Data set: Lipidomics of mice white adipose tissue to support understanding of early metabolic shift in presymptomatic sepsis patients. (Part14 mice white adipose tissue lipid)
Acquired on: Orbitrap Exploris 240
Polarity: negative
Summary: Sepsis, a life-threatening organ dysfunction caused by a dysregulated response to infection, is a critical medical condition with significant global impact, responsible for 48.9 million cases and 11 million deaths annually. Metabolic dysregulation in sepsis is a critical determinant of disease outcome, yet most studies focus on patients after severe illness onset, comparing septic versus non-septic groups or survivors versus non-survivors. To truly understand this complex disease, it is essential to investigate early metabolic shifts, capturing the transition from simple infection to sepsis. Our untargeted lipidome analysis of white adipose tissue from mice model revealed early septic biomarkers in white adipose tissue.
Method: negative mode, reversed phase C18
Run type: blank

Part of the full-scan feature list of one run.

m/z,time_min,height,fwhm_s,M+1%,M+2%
449.312,20.47,2.4e4,22,-,-
243.954,20.48,5.0e4,20,-,-
437.892,20.48,3.3e4,18,-,-
694.785,20.48,3.0e4,7,-,-
606.195,20.48,2.9e4,11,-,-
427.863,20.48,2.7e4,5,-,-
756.822,20.48,2.6e4,7,-,-
346.881,20.48,2.6e4,5,-,-
800.805,20.48,2.5e4,5,-,-
274.982,20.48,2.4e4,20,-,-
844.800,20.49,3.4e4,40,-,-
717.785,20.49,2.9e4,5,-,-
893.811,20.49,2.9e4,6,-,-
554.890,20.49,2.8e4,43,-,-
314.079,20.50,4.1e4,14,-,-
649.797,20.50,3.7e4,14,-,-
486.903,20.50,3.0e4,19,-,-
417.925,20.50,2.5e4,7,-,-
924.755,20.50,2.4e4,8,-,-
277.067,20.50,2.3e4,5,-,-
720.790,20.51,4.2e4,83,-,-
730.179,20.51,3.9e4,39,-,-
485.912,20.51,2.5e4,9,-,-
501.859,20.51,2.4e4,4,-,-
363.941,20.52,4.3e4,21,-,-
944.809,20.52,4.2e4,7,-,-
735.843,20.52,3.0e4,27,-,-
543.873,20.52,2.6e4,7,-,-
604.196,20.53,3.5e4,18,-,-
496.103,20.53,2.6e4,20,-,-
387.875,20.54,3.4e4,17,-,-
534.156,20.54,3.2e4,6,-,-
466.161,20.54,2.6e4,17,-,-
702.877,20.55,3.6e4,50,-,-
254.917,20.55,2.9e4,20,-,-
596.840,20.55,2.9e4,7,-,-
495.850,20.55,2.8e4,7,-,-
369.127,20.55,2.6e4,16,-,-
318.952,20.55,2.4e4,8,-,-
350.928,20.57,5.0e4,18,-,-
461.881,20.57,3.6e4,65,-,-
462.117,20.57,3.3e4,16,-,-
488.886,20.57,2.6e4,7,-,-
688.797,20.57,2.4e4,10,-,-
254.101,20.57,2.3e4,14,-,-
416.846,20.58,4.0e4,32,-,-
840.789,20.58,3.9e4,35,-,-
595.121,20.58,3.5e4,7,-,-
583.118,20.58,3.3e4,15,-,-
690.865,20.58,3.3e4,6,-,-
284.924,20.58,3.3e4,37,-,-
282.941,20.59,4.0e4,6,-,-
796.815,20.59,3.5e4,13,-,-
517.842,20.59,3.5e4,14,-,-
803.832,20.59,3.4e4,18,-,-
908.778,20.59,3.3e4,11,-,-
705.821,20.59,3.1e4,25,-,-
349.912,20.59,2.4e4,24,-,-
877.215,20.60,3.1e4,13,-,-
328.904,20.60,2.9e4,15,-,-
745.139,20.60,2.9e4,12,-,-
417.899,20.61,3.6e4,31,-,-
935.795,20.61,3.1e4,12,-,-
804.198,20.61,2.8e4,6,-,-
679.819,20.62,4.7e4,28,-,-
206.994,20.62,4.6e4,21,-,-
870.804,20.62,3.3e4,10,-,-
297.047,20.62,3.0e4,10,-,-
657.890,20.62,2.8e4,10,-,-
592.854,20.63,4.7e4,33,-,-
558.811,20.63,3.9e4,8,-,-
247.983,20.63,3.8e4,60,-,-
915.801,20.63,3.3e4,22,-,-
447.918,20.63,2.9e4,10,-,-
444.939,20.63,2.8e4,22,-,-
628.796,20.63,2.7e4,17,-,-
390.880,20.64,2.7e4,13,-,-
544.863,20.64,2.5e4,7,-,-
264.934,20.65,3.9e4,36,-,-
637.834,20.65,3.7e4,21,-,-
402.884,20.65,3.7e4,7,-,-
784.830,20.65,3.1e4,12,-,-
449.855,20.65,3.0e4,37,-,-
299.961,20.65,2.6e4,14,-,-
257.919,20.66,3.8e4,47,-,-
694.784,20.66,2.6e4,10,-,-
309.895,20.66,2.5e4,7,-,-
240.059,20.67,3.2e4,30,-,-
644.851,20.67,3.1e4,20,-,-
543.846,20.67,3.0e4,6,-,-
867.807,20.67,3.0e4,13,-,-
665.844,20.67,2.8e4,13,-,-
501.859,20.67,2.7e4,7,-,-
893.809,20.69,3.8e4,7,-,-
225.799,20.69,2.9e4,20,-,-
747.806,20.70,4.6e4,11,-,-
802.816,20.70,3.3e4,12,-,-
308.907,20.70,3.3e4,21,-,-
284.899,20.70,2.8e4,20,-,-
354.910,20.70,2.6e4,12,-,-
556.211,20.70,2.6e4,18,-,-
857.774,20.71,3.1e4,11,-,-
385.953,20.71,3.1e4,37,-,-
350.955,20.71,3.0e4,14,-,-
410.956,20.72,3.3e4,24,-,-
560.808,20.72,2.9e4,13,-,-
516.826,20.72,2.7e4,8,-,-
520.872,20.72,2.5e4,7,-,-
770.865,20.72,2.5e4,6,-,-
436.877,20.73,3.9e4,30,-,-
534.155,20.73,3.4e4,4,-,-
595.122,20.73,3.2e4,13,-,-
528.852,20.73,3.0e4,15,-,-
452.002,20.73,3.0e4,15,-,-
394.175,20.73,2.7e4,10,-,-
581.526,20.74,3.0e4,16,-,-
588.826,20.74,2.6e4,4,-,-
746.791,20.74,2.5e4,14,-,-
486.902,20.74,2.5e4,5,-,-
692.849,20.74,2.3e4,13,-,-
201.941,20.75,5.2e4,14,-,-
434.892,20.76,3.5e4,7,-,-
650.813,20.76,2.8e4,9,-,-
665.844,20.76,2.5e4,13,-,-
666.060,20.76,2.5e4,11,-,-
232.932,20.76,2.4e4,7,-,-
799.821,20.77,4.8e4,56,-,-
883.780,20.77,3.3e4,7,-,-
266.968,20.77,3.1e4,39,-,-
617.227,20.77,2.9e4,12,-,-
945.825,20.77,2.8e4,6,-,-
214.953,20.77,2.5e4,11,-,-
690.864,20.77,2.4e4,8,-,-
502.849,20.78,5.2e4,104,-,-
922.817,20.78,3.0e4,5,-,-
961.800,20.78,2.7e4,9,-,-
760.837,20.78,2.6e4,9,-,-
583.891,20.78,2.6e4,7,-,-
203.941,20.78,2.3e4,9,-,-
905.774,20.80,3.4e4,9,-,-
664.827,20.80,3.2e4,7,-,-
528.852,20.80,2.9e4,10,-,-
390.880,20.80,2.9e4,8,-,-
241.056,20.80,2.7e4,13,-,-
325.906,20.81,5.3e4,83,-,-
202.940,20.81,3.9e4,35,-,-
706.811,20.81,3.8e4,35,-,-
444.939,20.81,3.7e4,9,-,-
543.873,20.81,2.9e4,11,-,-
622.877,20.82,3.3e4,10,-,-
417.925,20.82,2.6e4,3,-,-
322.904,20.82,2.4e4,7,-,-
828.765,20.83,3.5e4,8,-,-
583.118,20.83,2.9e4,9,-,-
717.785,20.83,2.8e4,12,-,-
369.904,20.84,3.7e4,7,-,-
584.815,20.84,3.6e4,29,-,-
877.837,20.84,3.4e4,10,-,-
646.243,20.84,3.2e4,5,-,-
588.826,20.84,2.6e4,5,-,-
691.780,20.84,2.5e4,10,-,-
258.916,20.85,3.8e4,22,-,-
384.862,20.85,3.5e4,13,-,-
841.797,20.85,3.3e4,15,-,-
733.829,20.85,3.1e4,4,-,-
363.869,20.85,2.8e4,4,-,-
378.276,20.85,2.7e4,13,-,-
576.175,20.85,2.4e4,7,-,-
935.796,20.86,3.4e4,5,-,-
396.146,20.86,3.1e4,11,-,-
288.858,20.86,3.0e4,22,-,-
804.197,20.86,2.8e4,7,-,-
490.824,20.86,2.3e4,7,-,-
735.845,20.87,3.4e4,11,-,-
359.875,20.87,3.0e4,7,-,-
239.067,20.87,2.9e4,49,-,-
461.881,20.87,2.8e4,14,-,-
297.047,20.87,2.4e4,11,-,-
877.214,20.88,3.1e4,5,-,-
309.895,20.88,3.1e4,11,-,-
353.200,20.88,2.8e4,12,-,-
449.312,20.88,2.3e4,5,-,-
394.175,20.89,3.1e4,5,-,-
611.861,20.89,3.1e4,7,-,-
485.911,20.89,2.8e4,16,-,-
515.906,20.89,2.6e4,9,-,-
422.230,20.89,2.6e4,13,-,-
501.859,20.89,2.6e4,4,-,-
547.957,20.89,2.4e4,5,-,-
561.840,20.91,3.2e4,14,-,-
604.196,20.91,3.0e4,7,-,-
318.952,20.91,2.7e4,18,-,-
606.195,20.91,2.6e4,5,-,-
475.886,20.92,3.8e4,11,-,-
431.857,20.92,2.9e4,5,-,-
803.830,20.92,2.7e4,10,-,-
558.811,20.92,2.4e4,7,-,-
788.778,20.93,4.0e4,32,-,-
349.912,20.93,3.5e4,17,-,-
520.872,20.93,3.4e4,6,-,-
